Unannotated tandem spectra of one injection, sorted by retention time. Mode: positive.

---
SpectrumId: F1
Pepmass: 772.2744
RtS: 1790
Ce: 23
moz: [515.322,220.946,132.055,95.974]
abundance: [999,793,783,682]

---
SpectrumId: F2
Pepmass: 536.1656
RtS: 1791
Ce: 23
moz: [299.061,415.036,157.973,490.717,281.051,261.771,291.298,283.836,221.084,129.931,102.902]
abundance: [999,627,309,276,269,264,263,262,246,233,231]

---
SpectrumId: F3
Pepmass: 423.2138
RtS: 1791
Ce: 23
moz: [423.214,400.080,290.720,126.133]
abundance: [999,82,76,70]

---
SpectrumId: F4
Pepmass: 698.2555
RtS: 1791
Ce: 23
moz: [394.767,94.126,82.928,129.912,151.826,146.844,117.104,78.925]
abundance: [999,868,799,760,756,743,732,696]

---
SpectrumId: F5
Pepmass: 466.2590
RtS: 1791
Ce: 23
moz: [190.222,309.286,287.114,102.871,313.905]
abundance: [999,943,877,866,832]

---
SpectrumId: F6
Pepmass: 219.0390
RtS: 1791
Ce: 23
moz: [219.040,200.218,179.060,58.967,145.163,160.078]
abundance: [999,337,328,309,297,258]

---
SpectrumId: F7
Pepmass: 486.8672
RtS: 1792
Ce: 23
moz: [136.125,166.005,388.084,232.277,302.044,436.192]
abundance: [999,935,931,930,853,786]

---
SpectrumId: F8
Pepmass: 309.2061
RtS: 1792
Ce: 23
moz: [97.963,126.034,244.908,145.936,114.033,133.098,115.930]
abundance: [999,902,902,887,833,809,754]

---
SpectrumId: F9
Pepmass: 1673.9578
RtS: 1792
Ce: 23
moz: [754.542,1311.751,197.585,309.284,1019.955,976.642,151.626]
abundance: [999,989,966,873,871,862,811]

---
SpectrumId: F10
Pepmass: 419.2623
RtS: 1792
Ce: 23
moz: [123.212,282.195,107.878,115.644,129.652,246.213,68.170,190.287,58.149,69.242,102.678,95.572]
abundance: [999,958,954,908,896,817,775,759,750,744,734,705]

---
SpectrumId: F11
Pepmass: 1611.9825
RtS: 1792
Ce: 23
moz: [861.654,1021.273,540.237,305.760]
abundance: [999,962,877,841]

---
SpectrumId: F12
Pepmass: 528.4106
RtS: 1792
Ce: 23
moz: [195.229,96.874,77.876,470.293,281.040,197.956]
abundance: [999,972,930,926,893,882]

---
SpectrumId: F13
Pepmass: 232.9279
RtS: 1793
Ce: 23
moz: [232.929,133.974,108.073,74.035]
abundance: [999,600,590,570]

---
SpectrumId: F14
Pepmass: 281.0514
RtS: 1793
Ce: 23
moz: [281.051,58.999,61.042,117.844]
abundance: [999,534,516,482]

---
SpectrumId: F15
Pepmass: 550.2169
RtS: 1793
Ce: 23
moz: [190.954,293.763,478.695,184.848,491.744,255.730,223.167,231.006,249.994]
abundance: [999,922,905,885,857,835,834,827,826]

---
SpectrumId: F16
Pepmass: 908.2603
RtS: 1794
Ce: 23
moz: [202.089,440.357,561.719,473.692,200.236,213.183]
abundance: [999,623,515,493,490,466]

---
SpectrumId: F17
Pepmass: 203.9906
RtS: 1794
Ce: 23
moz: [203.991,52.421,107.435,168.294]
abundance: [999,145,134,105]

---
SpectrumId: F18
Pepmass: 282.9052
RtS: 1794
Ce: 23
moz: [162.376,178.701,61.598,52.995,99.264,61.866,53.762,52.918,62.284,74.221,61.600,109.515,65.130]
abundance: [999,890,890,816,785,784,775,767,749,734,726,714,713]

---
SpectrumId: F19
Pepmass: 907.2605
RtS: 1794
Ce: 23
moz: [355.069,663.650,652.974,755.732,182.135,440.294,779.841,138.876,362.406,450.279,438.475]
abundance: [999,779,754,734,682,672,667,652,640,635,627]

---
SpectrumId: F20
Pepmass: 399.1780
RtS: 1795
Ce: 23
moz: [399.178,69.024,198.796,335.179,103.971]
abundance: [999,26,25,24,22]

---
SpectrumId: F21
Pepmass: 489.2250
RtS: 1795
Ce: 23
moz: [489.225,74.999,322.669,279.829,287.915,262.291,141.137]
abundance: [999,70,67,67,66,64,61]

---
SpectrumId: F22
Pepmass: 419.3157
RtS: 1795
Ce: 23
moz: [67.645,72.857,74.030,95.167,62.847,226.036]
abundance: [999,962,952,948,886,879]

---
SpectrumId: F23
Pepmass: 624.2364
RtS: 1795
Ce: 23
moz: [239.094,292.802,153.008,453.747,450.175,205.264,142.852,80.876,503.290,87.882]
abundance: [999,860,708,696,692,666,661,631,619,554]

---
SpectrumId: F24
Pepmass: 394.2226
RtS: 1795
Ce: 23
moz: [89.853,66.589,147.675,159.490,100.741,111.734,380.705,72.344,124.718,59.536,205.663]
abundance: [999,991,824,814,796,795,767,755,751,746,708]

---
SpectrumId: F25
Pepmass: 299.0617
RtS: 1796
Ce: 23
moz: [299.062,225.127,92.860,109.118,154.984,191.193]
abundance: [999,905,624,496,477,451]

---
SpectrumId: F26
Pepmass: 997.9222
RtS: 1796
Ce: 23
moz: [352.269,103.888,308.105,679.233,407.125,475.655]
abundance: [999,994,969,878,854,838]

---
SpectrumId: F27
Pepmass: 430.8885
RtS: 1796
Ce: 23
moz: [214.937,198.954,308.318]
abundance: [999,968,906]

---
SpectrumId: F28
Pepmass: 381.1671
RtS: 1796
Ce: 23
moz: [381.167,54.039,312.862,315.944,203.260]
abundance: [999,92,82,75,72]

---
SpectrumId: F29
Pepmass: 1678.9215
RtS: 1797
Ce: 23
moz: [606.798,1208.911,355.792,701.285,196.988,241.060,162.236,185.669,160.380,157.252]
abundance: [999,926,844,834,828,819,810,802,757,752]

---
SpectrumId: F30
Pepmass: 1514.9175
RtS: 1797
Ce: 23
moz: [864.012,256.223,1101.341,656.164,580.005,246.737,724.000,846.097,150.198,542.447]
abundance: [999,855,830,771,754,722,721,661,637,609]

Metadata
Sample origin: Homo sapiens
Acquired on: Thermo Orbitrap Exploris 240
This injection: time: 48 hours post infection; strain: HFF-hTERT fibroblasts; material: cultured fibroblast cells; treatment: mock infection; sample source: Primary human fibroblast cells (HFF)
Study: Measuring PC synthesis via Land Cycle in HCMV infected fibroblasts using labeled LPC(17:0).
